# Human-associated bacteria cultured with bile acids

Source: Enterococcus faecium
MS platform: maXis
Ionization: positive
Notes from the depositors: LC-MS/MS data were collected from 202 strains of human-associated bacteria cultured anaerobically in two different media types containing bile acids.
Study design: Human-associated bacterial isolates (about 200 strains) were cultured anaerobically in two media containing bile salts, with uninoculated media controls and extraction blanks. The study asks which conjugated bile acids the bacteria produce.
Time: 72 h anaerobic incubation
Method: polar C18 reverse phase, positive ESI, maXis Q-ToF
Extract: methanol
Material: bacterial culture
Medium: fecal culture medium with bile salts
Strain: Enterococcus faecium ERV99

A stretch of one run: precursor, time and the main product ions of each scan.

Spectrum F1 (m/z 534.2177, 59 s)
97.0281 18
121.0643 36
171.0748 10
184.0951 6
252.1240 100
260.1230 7
270.1335 29
318.1394 8
384.1686 21
385.1708 9
414.6816 7
425.4886 6
516.2137 13
517.2068 16

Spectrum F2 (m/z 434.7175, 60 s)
86.0601 52
169.0973 39
170.0837 23
171.0772 36
187.1213 26
189.0850 27
197.1017 24
214.1289 32
242.1137 27
244.1273 41
266.1221 21
338.6814 28
414.2019 23
427.2449 100

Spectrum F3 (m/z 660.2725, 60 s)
97.0300 9
115.0384 10
132.1076 7
133.0519 6
200.1276 24
218.1410 18
228.1159 11
246.1346 100
247.1329 6
264.1425 17
361.1039 6
361.1617 6
378.1806 18
510.2162 7

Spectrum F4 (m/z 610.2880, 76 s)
127.0873 100
128.0934 16
156.0863 24
189.0881 30
240.0939 16
286.1418 48
297.1501 16
325.1568 30
456.2089 25
471.2455 16
510.1001 16
553.2574 16
562.0632 20
610.2831 43

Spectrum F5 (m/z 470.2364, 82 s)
90.0572 61
129.0678 29
129.1049 38
147.0793 49
169.0945 29
171.0783 47
197.1030 52
214.1321 74
242.1501 35
299.1623 26
361.6831 100
397.1968 46
427.2408 74
455.2382 54

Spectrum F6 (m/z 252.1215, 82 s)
107.9346 12
110.0729 50
120.0820 13
121.0689 19
130.0621 27
131.0202 13
132.0822 100
142.0347 11
148.0778 21
150.0909 11
178.0870 14
178.1339 18
179.1447 16
223.1560 17

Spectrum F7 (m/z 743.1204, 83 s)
105.0706 18
122.0954 18
202.0107 3
301.9393 3
417.0194 3
539.9997 4
550.0738 3
612.0491 2
621.9587 5
622.0281 100
623.0319 12
644.0187 4
685.1360 3
692.7251 4

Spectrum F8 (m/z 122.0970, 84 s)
77.0391 35
78.0450 2
79.0550 41
80.0569 3
95.0488 8
103.0547 53
105.0459 12
105.0703 100
106.0726 9

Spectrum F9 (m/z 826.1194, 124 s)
146.0629 2
159.0918 3
188.0720 26
189.0722 4
205.0989 7
206.0971 2
622.0284 100
623.0296 12

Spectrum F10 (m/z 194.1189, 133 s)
98.0613 4
106.0673 6
107.0495 72
108.0519 19
117.0557 6
130.0627 3
132.0823 7
135.0438 100
136.0479 5
140.9592 3
150.0530 3
154.0748 4
190.9724 3
194.1186 16

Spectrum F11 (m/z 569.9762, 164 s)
84.0829 16
120.0806 100
169.0954 26
183.1503 17
199.1119 18
201.1222 16
213.1277 29
217.1326 26
219.1492 67
220.1585 17
227.1035 46
245.1330 17
247.1463 44
326.1739 21

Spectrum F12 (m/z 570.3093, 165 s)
120.0788 59
133.0613 17
169.0987 31
199.1059 16
211.1441 19
213.1224 16
217.1327 36
219.1501 100
227.1042 38
284.9254 16
316.1671 26
342.2036 16
357.1105 18
543.2682 17

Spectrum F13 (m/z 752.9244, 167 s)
86.0975 18
215.1398 100
226.1202 37
309.2108 22
344.1807 55
387.2448 20
422.4671 36
453.2570 20
524.2413 16
584.7794 15
588.3034 28
620.3279 20
635.4450 15
636.3554 25

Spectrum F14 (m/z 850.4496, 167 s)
183.1496 29
211.1420 23
415.2339 26
422.2035 100
508.3005 21
535.2817 26
536.2791 17
582.8055 35
622.0281 16
644.0098 47
668.8726 17
846.4092 85
846.9136 64
847.4036 41

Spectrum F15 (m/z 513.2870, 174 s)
86.0963 19
167.1173 12
171.1490 23
211.1413 11
217.1343 24
245.1126 100
246.1138 28
274.9131 12
342.1844 44
359.2087 15
427.2677 29
453.2180 18
455.2595 17
487.2690 12

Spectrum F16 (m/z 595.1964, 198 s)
85.0299 9
153.0195 24
161.0606 8
179.0356 9
195.0291 9
219.0295 9
245.0396 8
263.0575 14
287.0901 100
288.0983 38
328.1047 10
353.1039 12
402.3351 8
499.2325 10

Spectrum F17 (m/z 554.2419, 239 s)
80.9464 3
140.0686 3
154.0281 3
242.0000 3
283.1606 3
332.9947 3
424.3139 3
427.7622 3
486.2121 3
519.2250 3
536.2327 12
537.2383 8
540.2436 3
554.2446 100

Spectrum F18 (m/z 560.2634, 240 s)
193.0495 2
193.1325 2
221.1571 2
337.2607 4
385.4092 2
392.8898 3
393.1454 2
408.2215 2
427.1892 2
441.0031 2
444.0348 3
451.1844 3
557.2461 4
560.2637 100

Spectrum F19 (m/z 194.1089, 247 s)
79.0553 10
91.0555 14
95.0481 9
95.0851 9
107.0504 55
107.0848 9
108.0551 11
130.0840 9
135.0445 100
136.0497 10
136.0997 10
139.0020 9
144.9825 9
171.0122 11

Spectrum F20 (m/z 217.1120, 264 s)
80.9474 19
84.9599 14
128.0586 15
134.0248 17
161.0397 19
161.9562 23
167.9917 15
170.0959 28
173.0252 35
176.9412 16
196.9232 14
198.0374 23
201.0249 100
204.0208 14

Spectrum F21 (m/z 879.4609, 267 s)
140.0702 9
158.9649 10
197.1322 12
211.1430 11
278.9157 9
353.1883 10
355.0710 9
357.2792 100
375.2937 10
411.9793 10
476.0867 10
516.9749 9
563.2917 12
585.6661 11

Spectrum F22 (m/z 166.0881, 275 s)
82.0557 12
84.9604 100
97.0735 13
103.0523 15
113.9644 12
121.0738 5
125.9867 6
128.9506 8
131.0776 16
149.0978 11
153.0699 12

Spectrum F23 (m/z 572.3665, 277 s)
84.0797 11
137.0661 29
197.0463 10
198.0884 10
316.6778 11
353.1738 11
361.8779 11
374.8504 11
379.0277 18
415.2693 10
453.2724 11
555.2643 15
555.3387 46
572.3608 100

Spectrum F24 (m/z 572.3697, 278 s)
135.0004 8
147.1188 8
152.0818 10
198.0850 18
230.9078 9
295.9073 9
300.9942 10
390.0043 9
392.7821 8
465.0322 8
529.3732 16
545.3300 8
556.5930 9
572.3642 100

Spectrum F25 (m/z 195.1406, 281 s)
81.0332 7
98.0609 5
100.9391 5
107.0492 36
111.0926 6
119.9528 5
122.0731 6
135.0454 100
135.0952 5
136.0481 10
138.0925 5
164.9581 5
172.9558 6
190.9665 5

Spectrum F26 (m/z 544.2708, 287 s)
111.0854 12
162.9226 10
256.2004 14
281.2102 10
314.9547 12
337.8762 11
341.0672 12
343.8184 10
355.8100 14
401.8752 15
404.9249 10
492.7820 12
542.2347 10
544.2672 100

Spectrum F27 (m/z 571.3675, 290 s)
136.0768 10
221.9486 11
239.0383 10
260.9307 8
272.8969 12
357.9936 11
374.7068 33
400.8018 9
434.8448 10
474.0329 9
484.2524 14
486.9852 9
554.3655 9
571.3660 100

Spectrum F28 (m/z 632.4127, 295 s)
213.1615 3
355.2629 100
356.2695 31
357.2707 4
373.2736 22
374.2800 8
401.2488 4
431.2777 20
432.2723 6
447.2438 15
448.2496 4
465.2522 23
466.2557 8
483.2611 9

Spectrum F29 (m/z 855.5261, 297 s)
155.0809 14
156.1042 8
233.0262 8
297.8271 8
315.1644 9
373.2801 9
431.2785 14
447.2441 46
465.2553 78
466.2559 21
483.2693 27
484.2711 13
772.3120 12
855.5230 100

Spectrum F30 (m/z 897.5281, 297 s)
80.9478 13
82.9432 5
211.1390 6
373.2827 6
453.2594 12
454.2678 10
489.2333 100
490.2375 28
491.2316 30
492.2402 5
546.1259 6
563.2161 7
609.8461 5
861.5230 5

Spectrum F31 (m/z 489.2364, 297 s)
80.9486 72
82.9462 20
377.2390 17
411.2185 24
430.2303 24
431.2827 81
432.2790 21
433.2368 30
447.2466 100
453.2620 58
454.2674 20
465.2522 99
466.2574 16
483.2648 21

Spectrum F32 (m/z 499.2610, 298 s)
355.1750 5
391.1726 4
397.2022 5
427.1805 5
428.2025 4
429.2379 4
430.2498 5
435.2541 7
453.2585 100
454.2583 24
455.2660 8
456.7487 5
465.2513 7
471.2671 14

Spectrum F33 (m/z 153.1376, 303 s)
82.0395 9
84.9577 7
92.0495 9
96.9382 10
98.0815 5
113.9627 12
124.1010 10
136.0702 7
153.1386 100

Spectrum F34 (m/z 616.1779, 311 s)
223.8777 38
331.9551 47
388.8724 34
395.0899 30
413.9748 33
450.8401 26
457.9941 34
498.1534 26
510.7575 38
540.0046 65
557.1595 62
558.1648 34
559.1502 40
616.1824 100

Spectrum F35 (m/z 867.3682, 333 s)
90.9786 6
158.0927 2
184.1087 2
206.1046 2
218.9122 2
250.8649 2
292.8824 2
294.8820 2
437.1972 2
438.1799 2
453.1687 100
454.1730 26
455.1674 14
728.7145 2

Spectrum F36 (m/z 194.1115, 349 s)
86.0226 3
107.0508 43
110.0319 7
133.1009 5
135.0448 100
136.0466 10
139.8676 3
141.9396 7
153.0237 7
170.9142 10
194.1148 14

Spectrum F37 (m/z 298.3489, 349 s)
80.9468 6
95.0850 7
102.1260 7
133.1028 9
149.0617 7
151.0781 8
159.0907 8
186.2218 61
187.2330 9
188.9133 7
214.2522 8
234.9231 7
244.0882 10
298.3488 100

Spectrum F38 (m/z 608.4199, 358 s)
215.1771 7
221.1549 7
339.2734 5
357.2791 100
358.2815 34
359.2887 10
403.2697 6
412.2755 7
431.2487 14
432.2530 8
449.2581 28
450.2635 11
467.2664 13
468.2701 6

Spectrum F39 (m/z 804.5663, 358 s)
357.2794 4
415.2825 100
416.2856 19
433.2926 14
434.2973 3
608.4202 2

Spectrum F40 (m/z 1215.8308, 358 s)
431.2538 3
437.2625 15
438.2686 2
823.5385 100
824.5448 51
825.5477 17
826.5477 4
827.5361 2
828.5489 2
829.5535 39
830.5622 11

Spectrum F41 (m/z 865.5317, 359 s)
80.9476 6
82.9462 6
129.1027 4
258.8232 4
337.2768 6
415.2802 4
437.2651 30
438.2675 12
473.2426 100
474.2445 26
475.2412 40
476.2334 10
478.2914 8
824.5383 8

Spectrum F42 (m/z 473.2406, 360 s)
80.9488 71
175.1428 13
236.9923 14
357.2890 15
395.2227 21
413.2353 36
415.2834 71
431.2089 12
431.2441 49
434.2478 14
437.2627 100
449.2669 60
467.2578 14
473.2351 14

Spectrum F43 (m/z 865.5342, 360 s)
337.2760 8
437.2623 30
438.2642 6
450.2652 4
467.7976 4
473.2416 100
474.2423 26
475.2411 23
476.2250 4
478.2922 5
618.3735 4
683.1901 4
805.0543 4
824.5489 7

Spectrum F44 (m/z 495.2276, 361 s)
80.9469 7
90.9767 15
249.1090 7
250.9876 8
336.9662 9
412.0096 7
415.2831 7
416.2756 7
432.2554 7
437.2656 100
449.2587 13
467.2047 8
467.2829 9
495.2314 16

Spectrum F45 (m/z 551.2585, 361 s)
162.9068 9
226.9488 9
373.1672 7
409.7949 7
415.2756 18
429.2082 12
430.1657 7
431.2439 7
437.2635 100
438.2727 25
450.2017 9
491.2045 7
505.2487 38
522.2576 8

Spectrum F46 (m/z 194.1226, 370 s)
107.0511 37
135.0446 100
136.9634 6
168.9479 5
169.1308 10

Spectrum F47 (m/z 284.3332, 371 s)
81.0690 7
114.9919 9
123.1149 8
143.0905 6
149.0109 9
178.1008 9
179.9777 8
216.9129 5
217.0827 7
218.8669 6
224.8781 6
225.8873 8
250.9378 6
284.3324 100

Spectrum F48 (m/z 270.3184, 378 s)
80.0522 9
85.1012 12
102.1242 8
114.9431 5
186.2226 29
196.0552 4
231.0695 5
254.2453 4
257.0633 4
270.3170 100

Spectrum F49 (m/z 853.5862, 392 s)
184.0736 11
226.9556 18
352.9033 8
358.9461 8
375.9118 8
378.9189 13
446.8261 10
446.9023 9
512.2118 8
668.5902 14
671.6070 10
678.6895 9
795.6251 13
853.5880 100

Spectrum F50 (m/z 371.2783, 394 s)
95.0884 19
133.1072 12
179.0727 13
209.1315 8
261.9909 6
264.2668 20
268.2736 7
281.0097 12
285.0101 16
308.2501 10
324.3238 6
355.2510 10
369.4220 6
371.2800 100

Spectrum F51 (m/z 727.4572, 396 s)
128.9621 8
184.0720 17
226.9497 9
252.8776 8
322.8718 8
353.1354 7
384.9946 7
389.1863 7
399.1082 7
452.1862 9
477.1955 7
542.4915 8
666.4763 12
727.4579 100

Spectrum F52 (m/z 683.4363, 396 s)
90.9769 13
135.0803 7
190.9444 9
200.9553 7
226.9519 7
238.8906 8
276.2455 9
303.1275 8
343.1279 9
345.2337 7
348.7848 9
410.7697 9
412.7757 9
683.4402 100

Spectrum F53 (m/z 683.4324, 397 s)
158.9645 14
207.1743 6
216.9276 7
226.9501 8
230.9253 7
408.9488 6
411.1541 8
538.1254 7
546.7440 6
555.1893 11
597.3281 7
622.1852 8
639.3998 9
683.4321 100

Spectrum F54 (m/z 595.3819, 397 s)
135.0083 3
158.9617 5
193.0824 3
200.9510 14
229.0767 3
252.8756 13
306.1191 3
312.3255 8
323.1555 3
421.2321 4
475.1296 4
484.7887 3
577.8616 3
595.3854 100

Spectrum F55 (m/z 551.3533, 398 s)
137.0601 7
140.0827 5
183.0474 9
288.1505 6
303.0825 8
329.1947 6
345.2350 14
368.1817 6
423.2021 7
437.2751 8
488.9013 7
504.7755 7
507.2745 6
551.3560 100

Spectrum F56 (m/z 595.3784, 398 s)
184.8958 26
226.9480 11
252.8601 9
253.8774 16
262.9258 12
309.1285 11
311.2868 14
312.3287 16
320.8674 14
326.8973 10
346.7891 11
387.2193 9
453.3783 10
595.3838 100

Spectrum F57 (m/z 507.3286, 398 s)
186.0889 13
210.9305 11
226.8799 7
242.8487 7
343.1322 13
352.2952 9
411.8534 10
437.2705 7
442.0918 9
477.2248 9
489.3342 10
505.1532 8
505.3376 14
507.3271 100

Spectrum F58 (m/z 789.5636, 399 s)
109.9796 14
131.0533 13
177.0213 12
184.0739 85
184.9682 13
217.1172 20
226.9536 26
310.9277 51
313.0101 12
336.9184 13
378.9156 26
485.1048 13
547.3722 12
789.5611 100

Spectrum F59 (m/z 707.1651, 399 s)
140.0705 5
174.9592 5
184.0748 100
185.0764 8
220.1417 5
226.9594 10
294.9537 5
310.9218 8
362.9272 5
366.9220 4
423.2232 5
430.9175 5
470.9965 4
707.1674 37

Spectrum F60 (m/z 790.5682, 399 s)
86.0986 13
158.9630 10
184.0746 100
226.9506 15
246.1313 10
310.9303 17
346.7855 12
378.9359 11
448.8130 12
488.7850 10
542.4905 19
565.1214 10
575.0786 11
790.5690 46
